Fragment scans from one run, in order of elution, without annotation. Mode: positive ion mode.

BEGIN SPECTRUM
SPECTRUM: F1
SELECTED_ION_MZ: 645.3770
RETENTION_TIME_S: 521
#m/z	intensità
111.1176	40
129.0638	49
201.0762	51
207.2098	46
372.0863	39
379.2420	46
496.7671	39
537.3939	72
538.3909	73
598.3719	39
619.7672	46
641.9062	41
642.4031	41
642.4711	55
642.9473	39
643.3611	41
643.7519	41
645.3766	100
END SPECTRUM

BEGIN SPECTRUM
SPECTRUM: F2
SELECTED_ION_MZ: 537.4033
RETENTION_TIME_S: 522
#m/z	intensità
163.0307	35
188.0526	32
210.7605	27
225.1861	28
261.1346	29
272.1513	30
302.3443	33
369.2046	100
370.2170	60
371.2171	31
392.2589	31
463.8706	33
477.3019	33
491.8294	28
512.6581	29
525.7581	34
529.5222	28
534.9347	32
END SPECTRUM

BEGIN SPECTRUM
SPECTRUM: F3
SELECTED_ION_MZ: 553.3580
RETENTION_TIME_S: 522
#m/z	intensità
122.0992	30
133.1062	25
144.9690	20
150.1401	26
186.0910	22
218.0752	28
225.0457	23
361.2446	23
364.2202	22
378.3244	24
431.3428	32
467.2448	25
488.8986	22
497.2868	76
498.2754	30
550.6226	62
551.3537	100
551.6870	22
END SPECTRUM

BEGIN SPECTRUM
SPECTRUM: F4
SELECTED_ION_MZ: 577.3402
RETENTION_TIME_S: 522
#m/z	intensità
70.9737	11
91.9164	11
122.1014	11
168.9347	19
170.9386	18
194.9543	12
215.9174	11
223.9483	13
240.9194	13
240.9597	100
242.9547	36
348.3304	11
409.1519	39
410.1474	19
411.1468	30
574.9837	11
575.4172	28
577.3403	16
END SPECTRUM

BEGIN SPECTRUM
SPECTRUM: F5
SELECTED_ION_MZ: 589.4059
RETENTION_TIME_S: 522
#m/z	intensità
130.1016	44
133.0787	48
191.1106	39
192.1936	49
231.0965	49
233.0730	100
289.1313	39
306.1704	55
309.0813	55
420.1084	39
421.2153	60
477.2749	77
478.2756	56
508.3591	38
533.3354	54
568.3691	39
586.8802	38
587.4026	39
END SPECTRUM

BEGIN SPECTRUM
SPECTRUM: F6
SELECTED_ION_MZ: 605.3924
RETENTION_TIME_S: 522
#m/z	intensità
98.9853	16
119.0897	19
223.1092	15
267.1835	18
324.1956	14
340.2026	18
345.2283	15
396.3334	17
459.3593	14
466.4332	16
537.3947	100
538.3939	27
538.8970	14
539.4024	23
590.4536	14
602.5082	15
603.4094	33
603.5541	16
END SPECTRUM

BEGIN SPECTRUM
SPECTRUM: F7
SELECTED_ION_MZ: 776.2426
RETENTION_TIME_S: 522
#m/z	intensità
81.0013	31
122.1014	38
166.0713	37
190.1517	38
223.0607	67
225.0397	52
267.0015	55
281.0515	42
285.0075	100
299.0558	90
300.0613	51
324.9955	32
342.0173	61
355.0724	87
356.0698	80
371.0962	49
409.2670	34
429.0863	48
END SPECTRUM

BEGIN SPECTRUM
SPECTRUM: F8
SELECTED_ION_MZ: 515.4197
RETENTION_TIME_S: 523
#m/z	intensità
54.9500	12
66.0730	10
67.9367	10
83.0325	13
83.8889	10
89.0049	10
104.9855	11
105.0009	36
114.0975	10
115.0228	50
133.0321	34
143.0169	100
161.0226	13
235.1250	10
308.3604	10
430.0460	10
477.3247	19
513.4084	11
END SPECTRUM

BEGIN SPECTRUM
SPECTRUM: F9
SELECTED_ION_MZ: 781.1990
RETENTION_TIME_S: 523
#m/z	intensità
122.0990	37
129.9879	41
208.1131	47
223.0605	39
236.0934	46
281.0505	42
281.1414	43
285.0258	44
286.8971	38
356.0740	100
357.0489	39
360.0723	38
371.1155	60
403.1572	39
432.0898	37
779.4954	66
779.5203	43
779.5300	77
END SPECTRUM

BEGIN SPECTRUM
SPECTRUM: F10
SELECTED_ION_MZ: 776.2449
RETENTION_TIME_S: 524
#m/z	intensità
133.0808	17
207.0333	22
223.0625	21
225.0423	32
227.0442	17
266.9956	34
281.0472	33
282.0551	29
285.0093	56
299.0609	46
300.0685	21
341.0126	36
355.0681	100
356.0712	38
359.0352	17
373.0732	17
415.0362	27
537.3882	20
END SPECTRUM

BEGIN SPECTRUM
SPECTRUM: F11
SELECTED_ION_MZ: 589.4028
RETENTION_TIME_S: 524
#m/z	intensità
122.0396	22
135.1154	20
145.0982	22
165.1669	22
226.1843	21
231.0969	39
233.0747	35
247.1934	49
250.1063	31
251.1077	25
282.1633	19
289.1376	32
307.1837	21
368.1500	19
465.7664	22
587.4118	49
587.5786	20
589.3947	100
END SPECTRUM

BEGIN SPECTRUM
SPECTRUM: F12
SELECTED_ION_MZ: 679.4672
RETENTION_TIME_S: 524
#m/z	intensità
147.1166	14
148.1104	11
191.1462	12
226.1335	11
331.0974	13
415.2308	11
434.2745	16
440.2466	13
538.8735	11
567.3080	12
590.2640	13
623.3767	23
659.7833	13
664.9413	11
676.4454	17
677.4385	24
677.4987	22
679.4676	100
END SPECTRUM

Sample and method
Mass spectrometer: maXis
Extract: methanol
Run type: standard
Dose: 10 µM
Dataset: NIH Pharmacologically Active Library
